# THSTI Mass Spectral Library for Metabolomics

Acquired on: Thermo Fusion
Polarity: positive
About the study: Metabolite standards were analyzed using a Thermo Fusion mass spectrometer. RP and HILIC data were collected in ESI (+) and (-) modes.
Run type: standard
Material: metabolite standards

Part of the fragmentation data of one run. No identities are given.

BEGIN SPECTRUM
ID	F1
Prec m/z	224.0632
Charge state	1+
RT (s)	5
57.944: 27 | 131.990: 29 | 186.901: 31 | 208.813: 30 | 209.013: 100 | 210.013: 36
END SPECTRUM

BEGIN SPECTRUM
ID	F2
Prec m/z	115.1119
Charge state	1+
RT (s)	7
79.022: 6 | 81.001: 10 | 90.948: 24 | 91.058: 100 | 92.062: 6 | 95.016: 9 | 96.996: 10 | 108.959: 11
END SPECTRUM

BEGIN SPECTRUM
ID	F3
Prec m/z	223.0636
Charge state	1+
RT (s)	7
81.991: 23 | 148.142: 24 | 176.090: 25 | 195.093: 23 | 209.013: 100
END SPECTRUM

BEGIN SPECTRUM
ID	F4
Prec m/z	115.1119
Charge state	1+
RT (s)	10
75.913: 5 | 81.001: 8 | 90.948: 20 | 91.058: 100 | 93.038: 5 | 95.017: 9 | 96.996: 17 | 108.959: 10
END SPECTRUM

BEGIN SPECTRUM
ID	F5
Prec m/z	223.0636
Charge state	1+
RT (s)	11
50.135: 15 | 79.561: 14 | 89.322: 14 | 120.205: 14 | 126.507: 19 | 133.518: 15 | 138.703: 19 | 148.096: 15 | 173.524: 100 | 209.013: 74
END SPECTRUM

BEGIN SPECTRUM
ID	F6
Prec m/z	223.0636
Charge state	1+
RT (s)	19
56.031: 26 | 81.988: 23 | 84.935: 24 | 93.927: 23 | 138.035: 26 | 209.013: 100
END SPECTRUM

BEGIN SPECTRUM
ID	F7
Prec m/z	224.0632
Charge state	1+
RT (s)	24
74.060: 31 | 74.938: 29 | 104.070: 30 | 149.037: 30 | 194.864: 28 | 209.013: 100
END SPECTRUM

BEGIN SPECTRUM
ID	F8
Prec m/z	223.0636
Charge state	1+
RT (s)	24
91.058: 88 | 151.990: 99 | 204.768: 100 | 208.763: 90
END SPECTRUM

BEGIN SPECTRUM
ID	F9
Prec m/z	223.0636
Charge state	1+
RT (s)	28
91.058: 100 | 107.136: 83 | 186.909: 91 | 219.257: 83
END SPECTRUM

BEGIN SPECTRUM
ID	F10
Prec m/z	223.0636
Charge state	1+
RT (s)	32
55.057: 19 | 61.984: 19 | 65.907: 16 | 66.092: 18 | 84.960: 31 | 91.058: 26 | 145.117: 17 | 169.827: 19 | 209.013: 100
END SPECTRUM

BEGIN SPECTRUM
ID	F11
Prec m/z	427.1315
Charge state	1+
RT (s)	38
84.045: 2 | 88.022: 16 | 114.038: 7 | 122.028: 5 | 130.050: 28 | 133.044: 3 | 134.027: 81 | 160.043: 36 | 171.060: 2 | 177.071: 8
182.029: 6 | 185.092: 11 | 192.016: 2 | 199.055: 2 | 205.066: 6 | 206.050: 5 | 217.064: 100 | 219.082: 3 | 223.075: 48 | 243.080: 15
247.058: 3 | 249.038: 8 | 275.052: 21 | 289.087: 3 | 306.112: 21 | 321.060: 5 | 338.084: 14 | 364.104: 6
END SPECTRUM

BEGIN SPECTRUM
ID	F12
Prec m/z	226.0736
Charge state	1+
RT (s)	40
88.022: 20 | 89.026: 4 | 90.018: 100 | 91.021: 6 | 134.027: 4 | 136.023: 31 | 137.027: 3
END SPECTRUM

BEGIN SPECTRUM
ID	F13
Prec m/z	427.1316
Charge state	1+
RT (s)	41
59.908: 3 | 88.022: 16 | 98.006: 3 | 114.038: 6 | 130.051: 20 | 133.044: 5 | 134.027: 68 | 155.052: 3 | 160.043: 27 | 171.059: 6
177.070: 5 | 185.094: 6 | 217.064: 100 | 223.075: 39 | 249.038: 6 | 275.054: 14 | 306.115: 14 | 320.134: 3 | 338.085: 10
END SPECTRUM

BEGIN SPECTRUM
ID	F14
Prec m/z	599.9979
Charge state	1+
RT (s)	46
54.047: 11 | 86.097: 12 | 110.862: 12 | 116.049: 12 | 145.835: 14 | 176.180: 13 | 184.073: 100 | 186.197: 15 | 196.242: 14 | 205.136: 13
296.191: 17 | 302.000: 12 | 443.469: 13 | 461.797: 15 | 539.673: 12
END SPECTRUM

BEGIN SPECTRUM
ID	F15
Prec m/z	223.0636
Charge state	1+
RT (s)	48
59.935: 7 | 88.022: 100 | 109.103: 7 | 124.102: 8 | 134.028: 35 | 160.898: 8 | 209.014: 37
END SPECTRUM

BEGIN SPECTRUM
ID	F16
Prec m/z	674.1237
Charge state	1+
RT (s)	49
184.074: 44 | 226.084: 8 | 264.040: 100 | 280.097: 3 | 360.061: 38 | 378.075: 10 | 489.119: 6
END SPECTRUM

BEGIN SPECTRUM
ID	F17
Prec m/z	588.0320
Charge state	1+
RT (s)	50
56.944: 31 | 86.097: 29 | 88.984: 19 | 97.107: 23 | 112.052: 32 | 177.922: 21 | 184.074: 28 | 186.080: 21 | 354.229: 26 | 430.986: 26
441.694: 26 | 446.009: 100
END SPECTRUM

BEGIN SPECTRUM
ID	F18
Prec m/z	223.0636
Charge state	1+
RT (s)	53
55.933: 12 | 77.043: 14 | 85.949: 12 | 88.022: 100 | 106.991: 13 | 134.028: 23 | 208.201: 13 | 209.013: 43 | 213.079: 13
END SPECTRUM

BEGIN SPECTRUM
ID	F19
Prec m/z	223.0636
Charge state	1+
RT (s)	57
88.022: 100 | 134.028: 22 | 206.804: 21 | 209.013: 79 | 214.990: 20 | 216.225: 21
END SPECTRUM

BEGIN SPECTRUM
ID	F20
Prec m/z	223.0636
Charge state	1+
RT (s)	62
53.913: 62 | 54.051: 57 | 88.022: 69 | 149.947: 48 | 184.962: 51 | 207.034: 52 | 209.013: 100
END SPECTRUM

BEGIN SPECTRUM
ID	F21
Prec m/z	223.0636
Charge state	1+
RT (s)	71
88.022: 34 | 100.040: 22 | 129.989: 23 | 209.013: 100
END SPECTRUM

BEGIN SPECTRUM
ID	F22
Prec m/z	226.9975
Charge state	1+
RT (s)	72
83.907: 5 | 84.960: 12 | 100.040: 4 | 155.998: 10 | 168.993: 25 | 171.163: 5 | 187.003: 100 | 205.013: 36 | 211.903: 5 | 217.015: 22
END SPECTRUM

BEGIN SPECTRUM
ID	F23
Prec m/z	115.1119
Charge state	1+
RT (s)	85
50.072: 5 | 53.031: 6 | 75.907: 6 | 81.001: 11 | 90.948: 21 | 91.058: 100 | 92.058: 5 | 95.016: 12 | 96.996: 20 | 108.959: 11
END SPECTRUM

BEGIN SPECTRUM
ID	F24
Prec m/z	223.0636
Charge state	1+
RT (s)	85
85.882: 19 | 101.112: 20 | 186.178: 20 | 202.046: 19 | 209.013: 100
END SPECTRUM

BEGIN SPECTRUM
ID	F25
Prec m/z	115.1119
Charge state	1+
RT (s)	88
55.936: 4 | 62.062: 5 | 81.001: 10 | 90.949: 19 | 91.058: 100 | 92.057: 6 | 95.017: 16 | 96.996: 21
END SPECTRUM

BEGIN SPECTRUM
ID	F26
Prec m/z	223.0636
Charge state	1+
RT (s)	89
51.895: 23 | 91.058: 27 | 135.985: 22 | 142.177: 21 | 190.196: 23 | 209.013: 100 | 218.193: 25
END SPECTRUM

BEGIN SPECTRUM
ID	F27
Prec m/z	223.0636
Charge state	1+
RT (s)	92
51.920: 17 | 77.095: 20 | 147.853: 20 | 181.885: 20 | 209.013: 100
END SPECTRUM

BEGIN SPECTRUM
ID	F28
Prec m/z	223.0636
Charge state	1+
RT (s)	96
50.280: 14 | 58.374: 14 | 73.118: 17 | 75.768: 16 | 81.818: 12 | 88.022: 15 | 97.141: 15 | 173.520: 100 | 173.529: 30 | 209.014: 76
END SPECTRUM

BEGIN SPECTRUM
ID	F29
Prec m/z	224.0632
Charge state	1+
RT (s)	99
50.547: 13 | 53.789: 13 | 64.406: 15 | 66.524: 14 | 66.533: 14 | 77.819: 15 | 81.397: 12 | 97.983: 13 | 100.616: 12 | 101.464: 14
173.525: 100 | 184.002: 13 | 209.013: 19
END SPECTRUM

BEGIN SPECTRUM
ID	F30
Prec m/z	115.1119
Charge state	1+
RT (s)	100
56.972: 5 | 61.959: 5 | 73.082: 5 | 81.001: 7 | 90.948: 13 | 91.058: 100 | 93.037: 7 | 95.017: 6 | 96.996: 15 | 108.959: 6
END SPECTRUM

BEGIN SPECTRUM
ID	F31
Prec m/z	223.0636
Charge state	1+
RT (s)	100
59.475: 15 | 76.790: 16 | 80.453: 16 | 83.449: 14 | 91.058: 22 | 93.438: 14 | 93.549: 16 | 102.416: 14 | 103.631: 17 | 127.705: 18
156.316: 17 | 173.518: 31 | 173.527: 48 | 198.385: 16 | 209.013: 100
END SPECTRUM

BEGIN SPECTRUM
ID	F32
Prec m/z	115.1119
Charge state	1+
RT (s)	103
58.961: 5 | 81.001: 18 | 90.948: 17 | 91.058: 100 | 93.037: 7 | 95.017: 8 | 96.996: 23
END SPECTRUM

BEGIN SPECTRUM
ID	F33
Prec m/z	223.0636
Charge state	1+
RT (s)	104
51.868: 22 | 56.170: 20 | 59.433: 22 | 63.576: 20 | 67.505: 22 | 76.774: 19 | 79.830: 19 | 82.541: 19 | 85.566: 21 | 90.749: 24
96.974: 21 | 99.421: 22 | 104.388: 24 | 120.683: 24 | 137.179: 22 | 166.590: 23 | 173.519: 64 | 209.014: 100
END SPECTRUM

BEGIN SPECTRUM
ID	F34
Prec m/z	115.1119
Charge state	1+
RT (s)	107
70.942: 4 | 81.001: 6 | 90.948: 14 | 91.058: 100 | 93.037: 5 | 95.017: 15 | 96.996: 19 | 104.094: 4 | 108.959: 5
END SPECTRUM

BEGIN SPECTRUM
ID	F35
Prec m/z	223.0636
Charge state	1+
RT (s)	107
51.905: 20 | 53.995: 20 | 70.957: 21 | 134.916: 22 | 186.202: 24 | 207.035: 25 | 209.013: 100
END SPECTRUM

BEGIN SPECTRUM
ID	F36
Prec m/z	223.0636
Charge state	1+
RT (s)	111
50.023: 18 | 69.086: 22 | 106.044: 19 | 146.882: 22 | 169.934: 17 | 209.013: 100
END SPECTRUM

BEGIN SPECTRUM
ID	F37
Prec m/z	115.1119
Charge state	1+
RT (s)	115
71.013: 4 | 81.001: 7 | 90.949: 15 | 91.058: 100 | 92.058: 4 | 95.014: 4 | 95.016: 7 | 96.996: 16 | 98.074: 4 | 108.959: 5
END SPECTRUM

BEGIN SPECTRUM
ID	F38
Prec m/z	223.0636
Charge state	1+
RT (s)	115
55.995: 15 | 62.017: 16 | 123.940: 15 | 151.899: 14 | 209.013: 100
END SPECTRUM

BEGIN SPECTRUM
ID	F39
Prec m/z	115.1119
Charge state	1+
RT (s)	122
56.903: 4 | 61.014: 4 | 81.001: 6 | 90.948: 17 | 91.058: 100 | 92.058: 5 | 95.017: 15 | 96.996: 18 | 105.909: 4 | 108.959: 9
END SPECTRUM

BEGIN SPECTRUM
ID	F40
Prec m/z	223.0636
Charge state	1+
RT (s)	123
98.919: 21 | 168.919: 22 | 192.037: 24 | 198.002: 23 | 209.013: 100
END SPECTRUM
